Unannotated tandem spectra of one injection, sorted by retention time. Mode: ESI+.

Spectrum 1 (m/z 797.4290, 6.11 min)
strong (>30%): 168.0994 293.1782 399.2194
medium (5-30%): 107.0448 120.0789 150.0878 155.0722 164.1037 173.0742 175.0698 180.0990 181.1015 186.1240 204.0864 271.1304 274.1382 275.1703 276.1753 287.1285 294.1824 295.1822 303.1621 333.0998 395.1148 400.2214 503.1229 595.3435 636.2542

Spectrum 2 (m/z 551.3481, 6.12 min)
strong (>30%): 301.1848 426.2671 551.3490
medium (5-30%): 299.1689 300.1760 302.1873 427.2694 549.3309
weak (<5%): 126.0887 180.0981 424.2490 425.2584 428.2715

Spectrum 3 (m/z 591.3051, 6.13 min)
strong (>30%): 299.1328 466.2244 467.2275
medium (5-30%): 300.1341 468.2292 470.2576 591.3045
weak (<5%): 180.0973 301.1424 343.1190 345.1706 406.2007 448.2122 450.1466 464.2045 465.2163 467.2885 468.1539

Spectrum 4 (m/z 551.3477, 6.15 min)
strong (>30%): 301.1846 426.2663 551.3466
medium (5-30%): 299.1689 300.1757 302.1866 427.2684
weak (<5%): 126.0886 136.1082 166.0817 303.1842 425.2569 428.2723 549.3317

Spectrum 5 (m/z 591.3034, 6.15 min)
strong (>30%): 299.1306 466.2227
medium (5-30%): 180.0962 273.1187 300.1362 300.1723 301.1398 332.1035 343.1554 345.1705 450.1406 467.2264 468.2283 470.2553 591.3032
weak (<5%): 155.0721 168.1001 178.0820 206.1080 285.1455 303.1633 343.1103 344.1625 406.2059 425.2609 464.2018 465.2166 468.1556

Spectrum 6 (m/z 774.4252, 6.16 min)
strong (>30%): 357.1715 649.3461 650.3472 774.4233
medium (5-30%): 155.0671 168.1005 180.0977 181.0979 345.1748 357.2213 358.1758 470.2584 482.2541 483.2587 648.3185 651.3499
weak (<5%): 126.0873 156.0694 187.0979 191.0883 197.0978 249.1226 275.1664 293.1755 423.1033 468.1868 471.2549 650.4794

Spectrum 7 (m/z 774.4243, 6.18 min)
strong (>30%): 180.0965 357.1729 358.1748 649.3418 774.4238
medium (5-30%): 110.0646 126.0904 129.0950 130.0643 136.0728 155.0649 174.0871 258.1481 293.1821 305.1758 327.1245 343.2087 399.2288 467.2141 468.1500 470.2514 482.2489 483.1452 483.2652 595.3354 596.3406 650.3447 651.3400

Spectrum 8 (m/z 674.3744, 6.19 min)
strong (>30%): 257.1213
medium (5-30%): 157.1324 168.0979 180.0962 206.0754 258.1256 303.1618 382.2045 433.2016 447.1708 537.2587 549.3015 674.3773
weak (<5%): 116.0657 120.0775 126.0859 156.0774 195.1449 201.1594 287.0320 293.1776 308.1053 317.1623 364.0957 377.1709 400.2058 412.1836 498.2003

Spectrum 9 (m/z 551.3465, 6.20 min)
strong (>30%): 299.1697 300.1756 301.1831 426.2647 551.3465
medium (5-30%): 180.0974 302.1852 424.2503 425.2576 427.2686 428.2728 549.3321
weak (<5%): 122.0932 126.0887 166.0807 227.1495 241.1587 259.1780 285.1519 303.1859

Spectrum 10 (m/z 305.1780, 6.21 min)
strong (>30%): 164.0675 180.0966 182.1094
medium (5-30%): 95.0830 99.0792 107.0711 110.0961 122.0918 123.0962 124.0358 131.0761 136.0709 138.0869 154.0147 159.1157 178.1684 179.0837 192.0656 194.8259 208.0927 220.1152 232.1300 240.0431 241.1205 241.1561 259.8978 269.1369 289.0413

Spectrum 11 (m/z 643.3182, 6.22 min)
strong (>30%): 150.0867 166.0840 168.0969 180.0972 275.1658 291.1620 293.1755 331.1619 346.1422 516.2232 517.2271 643.3220
medium (5-30%): 126.0879 132.0990 136.0692 181.0465 194.1106 247.0977 273.1555 303.1600 335.2035 345.1533 351.1244 376.1522 399.1578 432.2021 461.1969 500.2278

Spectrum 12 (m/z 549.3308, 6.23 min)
strong (>30%): 299.1677 300.1757 301.1826 426.2647
medium (5-30%): 302.1843 424.2499 425.2551 427.2688 549.3297
weak (<5%): 180.0950 227.1461 255.1792 271.1449 285.1516 547.3492

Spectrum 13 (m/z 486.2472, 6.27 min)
strong (>30%): 126.0894 136.0777 140.1012 145.0968 150.0871 166.0821 168.0936 180.0976 315.1607 345.1334 346.1418 359.1565 360.1537 361.1670 486.2511
medium (5-30%): 167.1374 181.1054 182.0727 188.1391 213.1570 230.0918 236.0592 291.1631 310.1415 329.1380 330.1362 345.1607 373.2431

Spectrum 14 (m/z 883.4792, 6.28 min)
strong (>30%): 180.0964 343.1586 468.2355 591.3062 592.3073 593.3180 760.4103 881.4570 883.4766
medium (5-30%): 155.0655 303.1649 305.1786 344.1576 421.2148 422.2344 456.2372 465.2161 466.2242 467.2244 469.2467 545.3362 589.2899 594.3315 633.3152 634.3303 758.3964 759.4001 761.4183

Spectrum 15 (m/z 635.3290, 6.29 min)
strong (>30%): 180.0982 202.0795 331.1562
medium (5-30%): 134.0995 148.0689 155.0667 164.0647 168.0647 168.0966 181.0993 203.0840 204.0582 206.0758 240.0553 279.1719 284.1819 301.1481 315.1622 327.1613 328.1604 329.1378 330.1441 332.1586 344.1693 345.1402 347.1071 347.1517 635.3290

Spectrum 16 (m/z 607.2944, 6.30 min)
strong (>30%): 180.0979 301.1484 480.1175
medium (5-30%): 138.0920 150.0877 152.0671 166.0833 181.0989 287.1292 299.1309 302.1512 303.1620 304.1616 305.1449 305.1793 315.0425 426.1849 481.1208 589.2946
weak (<5%): 124.0747 168.0981 312.1368 345.1770 361.1684 449.1994 464.2125 587.3036 605.2820

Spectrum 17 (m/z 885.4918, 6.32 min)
strong (>30%): 343.1571 468.2380 593.3210 760.4118 883.4720 885.4911
medium (5-30%): 155.0664 180.0963 344.1613 344.1949 456.2350 466.2205 469.2419 469.3023 549.3267 581.3199 589.3223 590.2994 591.3054 592.3077 594.3177 595.3231 633.3173 634.3201 758.3994 759.3994 761.4155 882.4556

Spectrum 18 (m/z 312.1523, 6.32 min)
strong (>30%): 107.0475 121.0634 164.1015
medium (5-30%): 52.9354 91.0519 100.9100 103.0508 110.1036 128.1382 131.0948 134.0568 143.0817 147.0743 149.0540 150.0933 157.0740 165.1088 169.1068 170.0800 177.0031 184.0670 204.0838 204.9878 214.0301 223.0596 223.1080 247.1320 256.0627

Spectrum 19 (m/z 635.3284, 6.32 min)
strong (>30%): 180.0973 202.0772 331.1550 347.1494
medium (5-30%): 126.0900 148.0695 149.0528 164.0693 166.0840 168.0974 181.0854 206.0769 219.1022 303.1659 304.1126 307.1602 315.1560 327.1599 329.1395 332.1555 343.1548 344.1591 345.1642 357.1363 469.2260 470.2524 633.3024 635.3280

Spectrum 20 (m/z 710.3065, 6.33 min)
strong (>30%): 180.0976 404.2094 418.1328
medium (5-30%): 120.0771 126.0885 136.1091 155.0660 166.0776 171.1072 181.1025 212.0698 259.1751 260.1847 273.1261 287.1317 293.1783 305.1774 340.1933 343.1530 400.1434 405.2186 419.1351 464.1367 465.1426 468.2417 588.3001 595.3315 708.3520

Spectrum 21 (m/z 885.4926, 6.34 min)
strong (>30%): 468.2379 593.3202 760.4092 885.4919
medium (5-30%): 155.0661 180.0979 343.1572 344.1641 456.2390 469.2424 581.3206 591.3099 594.3243 595.3293 759.3987 761.4172 883.4731
weak (<5%): 181.0985 305.1758 457.2435 466.2216 467.2247 470.2399 582.3237 634.3156 635.3366 758.3937 881.4573

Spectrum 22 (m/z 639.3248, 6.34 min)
strong (>30%): 180.0977 347.1529
medium (5-30%): 168.0620 181.1006 305.1773 348.1544 470.2547
weak (<5%): 345.1714 471.2584

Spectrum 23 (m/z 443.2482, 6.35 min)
strong (>30%): 126.0886 168.0973 180.0969 343.1568
medium (5-30%): 108.0799 122.0938 138.0824 145.0991 147.1114 150.0860 152.0660 167.0698 177.0982 181.0975 225.1310 245.1612 258.1387 270.1403 275.1700 283.1337 293.1804 299.1595 300.1683 318.1631 325.1478 331.1578 344.1611 409.2219

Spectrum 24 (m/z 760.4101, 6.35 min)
strong (>30%): 343.1573
medium (5-30%): 180.0977 344.1596 456.2372 468.2383 469.2411 760.4127
weak (<5%): 129.1010 155.0665 332.1693 345.1638 470.2476 472.2436 635.3371 636.3434 758.3973

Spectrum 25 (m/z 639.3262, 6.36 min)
strong (>30%): 180.0979 347.1525
medium (5-30%): 168.0614 181.1011 348.1562 470.2544
weak (<5%): 305.1792 345.1731 471.2595

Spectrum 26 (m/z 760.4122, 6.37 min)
strong (>30%): 343.1575 468.2390 760.4121
medium (5-30%): 168.0989 180.0976 344.1610 456.2435 469.2406 472.2472
weak (<5%): 110.0689 129.0998 136.0800 155.0685 156.0720 170.0903 185.1271 285.0792 293.1812 343.2224 345.1599 347.1661 393.1982 460.2506 466.2230 468.3210 470.2521 613.3378 635.3284

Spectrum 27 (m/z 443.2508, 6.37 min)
strong (>30%): 126.0886 168.0983 180.0984 343.1575
medium (5-30%): 108.0781 120.0788 150.0876 152.0677 161.1272 169.1011 181.0974 189.1185 225.1400 233.1570 235.1057 253.1313 255.1421 258.1443 275.1750 301.1462 318.1646 328.2162 330.1482 331.1445 344.1628 345.1704 368.1650 424.2317

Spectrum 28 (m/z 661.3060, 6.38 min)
strong (>30%): 180.0991 315.1620 357.1340 661.3035
medium (5-30%): 120.0797 148.0690 168.0965 173.0812 202.0805 203.0822 210.1057 303.1678 305.1707 316.1662 327.1597 328.1654 343.1273 343.1575 358.1326 359.1593 367.1490 368.1397 369.1324 371.1369 480.2318 492.2226 561.1752 595.3229

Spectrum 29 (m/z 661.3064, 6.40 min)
strong (>30%): 180.0975 202.0799 315.1611 357.1332 358.1400 661.3049
medium (5-30%): 126.0890 129.1024 148.0690 168.0986 173.0732 180.1211 190.0365 245.1025 259.0557 306.1028 316.0933 319.1305 327.1572 333.1327 369.1306 372.1332 378.1618 420.1773 466.2253 467.2172 484.2239 518.1819

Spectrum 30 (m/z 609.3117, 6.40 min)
strong (>30%): 166.0817 168.0980 180.0980 293.1789
medium (5-30%): 108.0799 148.0717 150.0883 167.0842 169.0972 181.1034 273.1532 274.1559 275.1698 291.1642 294.1802 301.1463 303.1602 305.1783 315.0443 315.1360 316.0430 343.1555 484.2429
weak (<5%): 233.1599 287.1322 302.1484 347.1563 485.2312

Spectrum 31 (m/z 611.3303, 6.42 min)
strong (>30%): 150.0873 168.0973 180.0976 293.1794
medium (5-30%): 108.0777 126.0892 148.0716 166.0817 167.0835 169.1006 181.1014 275.1674 287.1314 291.1621 294.1826
weak (<5%): 120.0808 149.0750 151.0897 233.1589 276.1718 288.1319 292.1654 303.1593 305.1756 321.1693 342.1424 345.1404 484.2359

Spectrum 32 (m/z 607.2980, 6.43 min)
strong (>30%): 148.0720 166.0827 168.0969 293.1782
medium (5-30%): 108.0780 150.0861 167.0841 180.0975 233.1595 273.1526 275.1700 291.1634 301.1436 315.0410 315.1294 357.1385 465.2126 482.2171
weak (<5%): 106.0616 110.0694 149.0779 192.0573 274.1587 302.1497 303.1646 316.0457 480.1150 484.2382

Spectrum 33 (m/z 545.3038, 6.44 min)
strong (>30%): 420.2179 545.3011
medium (5-30%): 102.0532 133.0619 159.1118 168.0954 169.0998 180.0966 209.1202 242.1292 252.1179 253.1249 254.1360 299.1666 300.1765 345.1623 404.1855 405.1941 406.1987 411.2097 415.0754 419.2148 421.2162 422.2431 424.2437 425.2616 529.3367 543.3188

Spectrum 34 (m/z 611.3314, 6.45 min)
strong (>30%): 150.0880 168.0978 180.0975 275.1687 293.1794
medium (5-30%): 108.0792 126.0883 148.0721 166.0816 169.1005 181.1011 233.1585 276.1705 294.1825
weak (<5%): 120.0758 149.0763 151.0907 167.0865 194.0771 234.1620 273.1546 291.1633 295.1870 303.1653 305.1786 319.1562 484.2263 611.3255

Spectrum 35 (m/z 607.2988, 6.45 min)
strong (>30%): 148.0714 150.0875 166.0818 168.0975 275.1691 291.1637 293.1794
medium (5-30%): 108.0779 120.0797 126.0910 167.0862 180.0977 233.1621 273.1536 292.1662 299.1324 301.1465 302.1458 303.1637 315.0446 316.0432 480.1198 482.2211 484.2336
weak (<5%): 181.0988 259.1654 313.1441 316.0927

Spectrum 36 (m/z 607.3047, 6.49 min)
strong (>30%): 150.0883 166.0817 168.0975 180.0968 275.1682 293.1799
medium (5-30%): 108.0777 129.1017 148.0710 149.0760 167.0888 181.0981 191.1150 233.1597 273.1527 287.1330 291.1631 301.1484 302.1509 303.1572 305.1443 315.0422 315.1231 408.2304 419.2082 436.2169 465.2119 482.1233

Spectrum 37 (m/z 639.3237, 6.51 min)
strong (>30%): 180.0978 347.1521
medium (5-30%): 138.0894 181.1004 301.1441 303.1628 305.1790 345.0535 348.1536 470.2563 637.3740
weak (<5%): 110.0686 120.0771 126.0871 168.0621 168.0999 169.0998 194.1140 275.1718 289.1519 291.1651 293.1760 296.1559 345.1727 347.2078 357.1350 387.2103 432.1885

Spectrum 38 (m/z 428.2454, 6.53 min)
strong (>30%): 136.1089 259.1721
medium (5-30%): 122.0582 124.0720 137.1138 150.0521 161.1025 161.1298 180.0988 260.1789 273.2113 303.1606
weak (<5%): 109.0958 119.0813 121.0901 130.0703 135.1102 136.0743 138.1202 168.0932 201.1577 211.1488 223.1749 255.2070 258.0711 262.1403 292.1924 412.3148

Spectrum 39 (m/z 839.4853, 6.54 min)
strong (>30%): 180.0977 422.2335 547.3169 548.3151 590.3238 715.4117 839.4806
medium (5-30%): 120.0776 141.0537 155.0666 159.0878 194.1117 305.1720 308.1672 343.2016 423.2392 424.1536 424.2458 490.2448 521.3054 547.2252 549.3159 589.3309 591.3314 714.4073 716.4120 794.2668 837.4791

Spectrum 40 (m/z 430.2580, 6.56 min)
strong (>30%): 136.1083
medium (5-30%): 107.0867 121.0741 121.0976 126.0894 132.0807 135.1159 137.1128 145.1030 147.1106 150.0488 152.0722 180.0961 181.0984 207.1059 215.0950 259.1750 260.1779 268.1687 285.1526 303.1659 318.6777 357.1451 385.6655 412.3094 414.3286 428.2568 428.2677

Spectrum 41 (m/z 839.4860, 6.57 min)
strong (>30%): 129.0981 155.0684 180.0964 194.1106 298.1561 422.2349 545.2975 547.3158 548.3029 590.3236 837.4965 839.4907
medium (5-30%): 168.0969 181.0993 187.1365 213.1038 293.1801 297.1575 303.1652 343.1957 354.2249 420.1561 423.2417 424.2529 443.1784 589.3073 591.3321 715.4045

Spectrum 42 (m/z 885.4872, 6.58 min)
strong (>30%): 593.3189 594.3225 885.4910
medium (5-30%): 120.0765 125.0502 155.0643 167.0704 168.1003 173.0776 180.0959 185.0492 205.1027 230.1088 301.1465 305.1860 316.1174 343.1553 344.1619 359.1399 468.1777 468.2409 469.2415 470.2456 593.3991 595.3292 760.4094 761.4125 883.4808

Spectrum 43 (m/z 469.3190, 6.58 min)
strong (>30%): 180.0962
medium (5-30%): 95.0843 105.0678 119.0815 121.0971 133.0996 135.1097 145.0977 157.0972 159.1112 161.1288 168.1020 173.1283 175.1458 185.1273 187.1426 191.1419 199.1457 201.1580 203.1361 211.1382 213.1601 219.1669 227.1684 233.1466 249.1400 255.2043 423.3183

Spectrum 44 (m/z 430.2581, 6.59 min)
strong (>30%): 136.1083
medium (5-30%): 135.1153 146.0216 152.1011 168.0940 176.0570 180.0459 180.0966 181.0530 188.0609 197.1250 199.1187 227.1731 251.1421 259.1728 260.1784 273.2160 285.1546 293.1676 303.1595 304.1585 305.1795 319.0966 341.2704 358.1037 395.1955 413.2462 428.2501

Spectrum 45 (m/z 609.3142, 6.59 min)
strong (>30%): 168.0976 180.0981 293.1796 301.1452
medium (5-30%): 108.0772 120.0766 126.0872 136.1062 148.0719 150.0871 166.0827 257.1597 258.1479 275.1659 287.1340 291.1678 294.1836 302.1465 303.1592 305.1418 305.1682 315.0432 316.0460 359.1489 589.2963 609.3228
weak (<5%): 315.1295 357.1502

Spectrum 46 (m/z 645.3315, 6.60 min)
strong (>30%): 180.0970 181.0976
medium (5-30%): 110.0677 120.0752 126.0868 148.0737 150.0866 155.0669 168.1002 173.0919 178.0794 198.0576 275.1659 294.1772 303.1601 305.1788 310.1210 321.1284 323.1714 335.1912 336.1839 342.2118 344.1038 440.2326 451.1386 501.2375 521.2333 524.1370

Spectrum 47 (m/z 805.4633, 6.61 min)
strong (>30%): 180.0962 209.1227 305.1779 513.2920 514.2974
medium (5-30%): 120.0774 148.1075 149.1111 155.0647 165.1335 181.1003 192.0977 210.1286 306.1812 388.2119 501.2926 502.2986 515.2977
weak (<5%): 126.0867 129.0993 136.0755 148.0515 193.0981 293.1746 343.1973 347.1462 389.2112 617.3185

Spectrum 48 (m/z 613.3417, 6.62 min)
strong (>30%): 180.0963
medium (5-30%): 108.0796 150.0868 168.0959 181.0996 275.1687 276.1723 293.1773 294.1841 301.1467 344.1699 486.2472
weak (<5%): 126.0860 151.0915 166.0820 169.0982 194.0742 255.1332 289.1011 301.2271 302.1580 305.1732 321.1630 361.1758 412.2318 429.1998 468.2440 469.2393

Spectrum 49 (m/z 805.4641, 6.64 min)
strong (>30%): 180.0964 513.2938
medium (5-30%): 110.0716 126.0885 129.0970 136.0713 148.1071 155.0654 165.1303 173.0774 181.0991 192.0952 209.1217 293.1769 301.1449 303.1585 305.1788 306.1841 388.2132 389.2115 441.2097 470.2672 501.2886 502.2884 514.2958 515.2947 618.3062 680.2190

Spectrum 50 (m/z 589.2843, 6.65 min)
strong (>30%): 180.0940 466.2222
medium (5-30%): 168.0927 173.0759 181.0993 192.0929 231.8628 233.1297 254.1368 271.1371 287.1677 293.1766 294.1418 299.0453 299.1324 299.1637 301.1382 347.1436 357.1631 409.2106 442.1150 447.1595 449.1884 463.2594 465.2066 467.2173 573.3043 587.2675

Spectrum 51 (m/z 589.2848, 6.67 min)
strong (>30%): 166.0839 180.0962 299.1346 299.1622 301.1445 384.1850 464.2126 466.2134 467.2137
medium (5-30%): 120.0775 124.0708 130.0595 148.0629 177.1117 197.1276 197.1712 284.1194 287.1316 299.0574 343.1487 345.0945 347.1537 361.1015 389.0652 404.1320 536.2531 549.2299 587.2932

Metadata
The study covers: Homo sapiens, Rattus norvegicus
MS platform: maXis
Preparation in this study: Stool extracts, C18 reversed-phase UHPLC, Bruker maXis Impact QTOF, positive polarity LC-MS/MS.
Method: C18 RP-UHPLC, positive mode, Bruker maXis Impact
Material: stool
Title: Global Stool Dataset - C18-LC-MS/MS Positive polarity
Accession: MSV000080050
